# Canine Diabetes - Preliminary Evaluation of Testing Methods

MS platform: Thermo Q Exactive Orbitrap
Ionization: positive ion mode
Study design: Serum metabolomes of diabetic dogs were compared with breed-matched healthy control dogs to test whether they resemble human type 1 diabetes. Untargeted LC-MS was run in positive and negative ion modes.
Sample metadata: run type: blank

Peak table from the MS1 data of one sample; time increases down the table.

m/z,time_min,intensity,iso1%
73.5316,11.89,1.0e5,-
482.3682,11.89,4.2e5,-
82.0221,11.89,3.9e5,-
309.1684,11.89,8.1e4,-
83.5168,11.89,1.5e5,-
101.9257,11.89,7.5e4,-
89.0081,11.91,3.4e5,-
171.1376,11.91,2.0e5,13
73.5316,11.91,1.3e5,-
483.3715,11.91,1.2e5,-
465.3416,11.91,1.0e5,-
487.3232,11.91,1.0e5,26
84.0637,11.91,3.2e5,-
92.5031,11.91,8.5e4,-
83.5169,11.92,1.7e5,-
264.1927,11.92,1.3e5,-
367.3312,11.92,1.4e5,28
389.3133,11.92,1.0e5,-
92.5031,11.92,8.7e4,-
89.0081,11.93,2.8e5,-
92.5223,11.94,2.1e5,-
83.5168,11.95,1.4e5,-
92.5032,11.95,1.1e5,-
82.0221,11.95,4.1e5,-
111.0511,11.95,1.2e5,-
242.2109,11.96,9.4e4,-
73.5317,11.96,1.2e5,-
111.0549,11.96,6.8e4,-
169.1584,11.96,2.2e5,16
89.0081,11.97,3.5e5,-
83.5168,11.97,1.3e5,-
174.6013,11.97,6.6e4,-
167.1065,11.97,6.6e4,-
82.0221,11.98,4.3e5,-
99.0138,11.98,1.6e5,-
70.0125,11.98,4.8e5,-
82.0191,11.98,8.6e4,-
102.1409,11.99,7.8e4,-
92.0063,11.99,6.7e4,-
84.0637,12.00,3.9e5,-
101.9254,12.00,7.4e4,-
235.1301,12.00,6.7e4,-
111.0550,12.00,7.2e4,-
255.1585,12.00,6.9e4,-
99.0554,12.01,1.9e5,-
121.0509,12.01,6.7e4,-
172.1692,12.01,9.8e4,-
89.0082,12.02,3.3e5,-
317.2797,12.02,1.0e5,-
73.5316,12.02,1.0e5,-
82.0221,12.03,3.8e5,-
89.0082,12.03,3.2e5,-
70.0125,12.04,4.2e5,-
82.0221,12.06,3.6e5,-
296.2552,12.06,2.1e5,18
92.5031,12.06,1.3e5,-
502.2922,12.06,7.2e4,21
99.0553,12.06,2.0e5,-
83.5168,12.06,1.4e5,-
82.5371,12.07,2.1e5,-
185.1532,12.07,3.0e5,13
97.0760,12.07,2.5e5,-
73.5316,12.07,1.3e5,-
92.5032,12.07,9.6e4,-
82.0220,12.08,3.6e5,-
89.0081,12.08,3.3e5,-
197.1895,12.08,7.3e4,-
181.0855,12.08,1.3e5,-
209.1894,12.08,1.1e5,-
219.1374,12.08,1.1e5,23
102.0065,12.09,2.0e5,-
99.0138,12.09,1.8e5,-
90.0086,12.10,8.2e4,-
262.1431,12.11,4.1e5,16
156.0417,12.11,9.8e4,-
199.0931,12.11,7.8e4,-
92.5032,12.11,1.3e5,-
219.6064,12.11,1.2e5,-
70.0125,12.11,3.5e5,-
82.0220,12.11,3.5e5,-
254.2106,12.11,1.1e5,-
318.2995,12.11,8.6e4,-
276.1928,12.12,1.5e5,-
328.2111,12.12,1.1e5,-
83.5168,12.12,1.3e5,-
89.0081,12.13,3.7e5,-
89.0081,12.15,3.8e5,-
82.0221,12.15,3.7e5,-
77.9985,12.15,9.9e4,-
70.0125,12.15,3.8e5,-
79.0178,12.15,1.0e5,-
89.0081,12.16,3.8e5,-
83.5168,12.16,1.2e5,-
129.0910,12.16,6.9e4,-
216.0958,12.16,3.0e5,25
333.1664,12.16,1.9e5,24
82.5371,12.17,1.9e5,-
153.1271,12.18,2.1e5,-
83.5168,12.18,1.1e5,-
186.2212,12.18,3.1e5,16
209.1531,12.18,3.0e5,15
102.0069,12.18,2.0e5,-
290.2682,12.18,1.8e5,17
110.9901,12.18,1.3e5,-
82.0221,12.19,3.8e5,-
99.0138,12.19,1.5e5,-
227.2000,12.20,1.7e5,-
135.0801,12.20,9.1e4,-
309.1687,12.21,1.3e5,19
324.2737,12.21,7.0e4,-
83.5168,12.21,1.3e5,-
263.2209,12.21,6.7e4,-
285.2032,12.22,8.3e4,-
280.2477,12.22,6.8e4,-
99.0137,12.22,1.6e5,-
90.0085,12.23,8.2e4,-
91.0084,12.23,1.6e5,-
83.5168,12.24,1.3e5,-
111.0546,12.24,6.9e4,-
89.0081,12.24,3.9e5,-
70.0125,12.24,3.8e5,-
84.0637,12.25,3.7e5,-
73.5316,12.25,9.7e4,-
373.2939,12.25,9.7e4,15
241.1775,12.25,6.9e4,-
88.5089,12.25,8.2e4,-
376.2011,12.26,2.0e5,-
89.0081,12.26,3.9e5,-
83.5168,12.27,1.2e5,-
70.0125,12.27,3.9e5,-
102.0635,12.27,8.2e4,-
82.0221,12.27,3.4e5,-
88.5088,12.27,8.3e4,-
540.4098,12.28,3.4e5,34
82.0191,12.28,7.3e4,-
295.1894,12.29,7.2e4,-
91.0084,12.29,1.5e5,-
523.3842,12.29,7.6e4,-
83.5168,12.29,1.2e5,-
73.5316,12.30,1.1e5,-
92.5031,12.31,1.3e5,-
89.0081,12.32,3.7e5,-
391.3045,12.32,1.9e5,28
373.2939,12.32,1.6e5,27
235.6424,12.32,1.1e5,-
355.2832,12.32,7.4e4,-
82.0221,12.33,3.2e5,-
413.2867,12.33,2.0e5,21
83.5168,12.33,1.4e5,-
92.5031,12.33,1.2e5,-
183.1376,12.34,1.1e5,-
183.1740,12.34,2.1e5,14
199.1689,12.34,1.9e5,-
502.2916,12.34,7.3e4,-
169.0932,12.34,6.8e4,-
111.1164,12.35,1.9e5,-
189.6065,12.35,1.1e5,34
327.0072,12.35,2.8e5,11
89.0081,12.36,4.1e5,-
82.0221,12.36,2.9e5,-
331.0009,12.36,8.6e4,-
92.5031,12.36,1.4e5,-
83.5168,12.37,1.1e5,-
244.2629,12.37,7.2e4,-
88.5089,12.38,1.1e5,-
90.0085,12.39,1.0e5,-
192.5649,12.39,6.8e4,-
82.0221,12.39,3.5e5,-
70.0125,12.39,3.4e5,-
172.0515,12.39,8.4e4,-
82.0192,12.39,8.1e4,-
149.0230,12.40,1.6e5,-
83.5168,12.40,1.2e5,-
73.5316,12.40,1.1e5,-
163.1326,12.41,1.3e5,-
70.9910,12.41,9.6e4,-
89.0081,12.41,3.8e5,-
359.2393,12.41,1.4e5,-
103.0751,12.41,6.8e4,-
277.1788,12.41,7.5e4,-
272.2577,12.42,1.9e5,25
102.0652,12.42,7.7e4,-
73.5316,12.44,9.9e4,-
191.1426,12.44,1.1e5,-
185.6263,12.44,9.1e4,-
329.0041,12.44,8.5e4,-
70.0125,12.44,3.1e5,-
99.0138,12.45,1.8e5,-
213.1480,12.45,1.3e5,-
89.0081,12.45,4.2e5,-
195.1374,12.45,6.8e4,-
544.3390,12.46,1.4e5,-
288.2890,12.46,1.8e5,18
77.9985,12.46,1.1e5,-
70.0125,12.46,3.3e5,-
91.0084,12.46,1.9e5,-
92.5031,12.46,1.6e5,-
83.5168,12.46,1.3e5,-
88.5088,12.47,1.1e5,-
70.0124,12.48,3.0e5,-
